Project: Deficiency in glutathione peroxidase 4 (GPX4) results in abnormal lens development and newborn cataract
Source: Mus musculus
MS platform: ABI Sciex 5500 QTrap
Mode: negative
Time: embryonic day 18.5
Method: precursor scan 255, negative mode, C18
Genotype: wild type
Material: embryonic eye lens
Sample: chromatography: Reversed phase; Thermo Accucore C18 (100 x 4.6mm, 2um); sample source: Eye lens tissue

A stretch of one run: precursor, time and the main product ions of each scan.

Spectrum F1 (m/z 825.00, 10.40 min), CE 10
Product m/z & abundance (%) \\
376.93 & 58 \\
395.01 & 46 \\
450.88 & 56 \\
492.90 & 56 \\
600.85 & 44 \\
604.96 & 81 \\
620.88 & 72 \\
636.85 & 46 \\
640.94 & 47 \\
684.80 & 76 \\
704.90 & 64 \\
724.82 & 65 \\
744.85 & 54 \\
824.80 & 100 \\

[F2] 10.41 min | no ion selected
Product m/z & abundance (%) \\
314.67 & 22 \\
320.75 & 27 \\
336.64 & 29 \\
341.00 & 24 \\
347.00 & 18 \\
358.81 & 100 \\
418.64 & 43 \\
448.27 & 22 \\
645.42 & 43 \\
691.00 & 87 \\
746.68 & 13 \\
807.14 & 14 \\
824.85 & 16 \\
858.13 & 64 \\

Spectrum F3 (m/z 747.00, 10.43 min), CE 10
Product m/z & abundance (%) \\
339.05 & 44 \\
407.04 & 39 \\
412.92 & 46 \\
482.89 & 43 \\
498.98 & 38 \\
502.92 & 58 \\
542.94 & 54 \\
562.91 & 79 \\
582.87 & 58 \\
602.90 & 51 \\
626.85 & 44 \\
706.88 & 54 \\
726.81 & 40 \\
746.82 & 100 \\

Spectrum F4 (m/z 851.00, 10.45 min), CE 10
Product m/z & abundance (%) \\
307.00 & 67 \\
358.95 & 44 \\
383.00 & 44 \\
418.99 & 44 \\
436.95 & 44 \\
442.92 & 100 \\
494.95 & 61 \\
524.89 & 50 \\
539.01 & 56 \\
576.89 & 46 \\
585.03 & 44 \\
666.90 & 74 \\
670.82 & 69 \\
831.01 & 59 \\

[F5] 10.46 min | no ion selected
Product m/z & abundance (%) \\
303.67 & 46 \\
318.36 & 59 \\
338.58 & 24 \\
343.57 & 27 \\
358.74 & 100 \\
379.67 & 70 \\
399.25 & 27 \\
404.00 & 78 \\
418.50 & 49 \\
538.00 & 57 \\
590.17 & 59 \\
720.08 & 65 \\
807.57 & 27 \\
858.57 & 54 \\

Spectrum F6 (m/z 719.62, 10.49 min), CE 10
Product m/z & abundance (%) \\
253.22 & 23 \\
255.22 & 9 \\
265.23 & 5 \\
281.26 & 13 \\
282.23 & 7 \\
306.04 & 5 \\
389.12 & 8 \\
391.18 & 5 \\
465.16 & 6 \\
473.20 & 10 \\
476.10 & 5 \\
659.41 & 100 \\
719.34 & 55 \\
719.88 & 10 \\

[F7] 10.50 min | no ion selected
Product m/z & abundance (%) \\
314.56 & 32 \\
358.70 & 38 \\
386.00 & 30 \\
398.88 & 30 \\
418.88 & 48 \\
426.40 & 75 \\
445.31 & 35 \\
533.15 & 32 \\
584.00 & 67 \\
667.50 & 30 \\
687.52 & 38 \\
720.00 & 100 \\
724.40 & 45 \\
762.40 & 70 \\

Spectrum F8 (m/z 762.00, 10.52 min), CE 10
Product m/z & abundance (%) \\
300.08 & 55 \\
318.01 & 39 \\
327.25 & 48 \\
399.91 & 38 \\
411.95 & 48 \\
450.15 & 100 \\
451.12 & 100 \\
453.96 & 51 \\
507.97 & 61 \\
517.95 & 67 \\
557.85 & 52 \\
561.57 & 48 \\
702.28 & 39 \\
761.87 & 87 \\

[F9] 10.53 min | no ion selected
Product m/z & abundance (%) \\
320.60 & 88 \\
340.10 & 37 \\
362.54 & 73 \\
428.48 & 76 \\
447.56 & 44 \\
462.57 & 49 \\
471.67 & 34 \\
656.50 & 41 \\
666.40 & 44 \\
675.20 & 100 \\
693.93 & 63 \\
721.75 & 49 \\
762.00 & 59 \\
806.86 & 71 \\

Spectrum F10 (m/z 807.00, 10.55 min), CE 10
Product m/z & abundance (%) \\
255.25 & 41 \\
256.26 & 17 \\
380.95 & 16 \\
391.21 & 60 \\
392.20 & 43 \\
409.17 & 44 \\
410.21 & 39 \\
582.89 & 26 \\
606.94 & 18 \\
682.85 & 18 \\
706.84 & 18 \\
720.30 & 16 \\
806.86 & 31 \\
807.28 & 100 \\

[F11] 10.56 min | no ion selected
Product m/z & abundance (%) \\
302.32 & 60 \\
342.87 & 36 \\
358.89 & 96 \\
382.33 & 19 \\
398.96 & 75 \\
441.09 & 31 \\
464.88 & 19 \\
552.00 & 17 \\
660.46 & 36 \\
691.57 & 15 \\
719.50 & 21 \\
746.12 & 17 \\
806.95 & 100 \\
852.26 & 32 \\

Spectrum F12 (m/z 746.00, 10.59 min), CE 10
Product m/z & abundance (%) \\
254.28 & 12 \\
281.22 & 47 \\
339.10 & 12 \\
389.30 & 19 \\
410.04 & 13 \\
421.95 & 12 \\
464.17 & 17 \\
481.11 & 11 \\
565.98 & 14 \\
685.41 & 39 \\
686.41 & 71 \\
699.33 & 20 \\
700.32 & 38 \\
746.35 & 100 \\
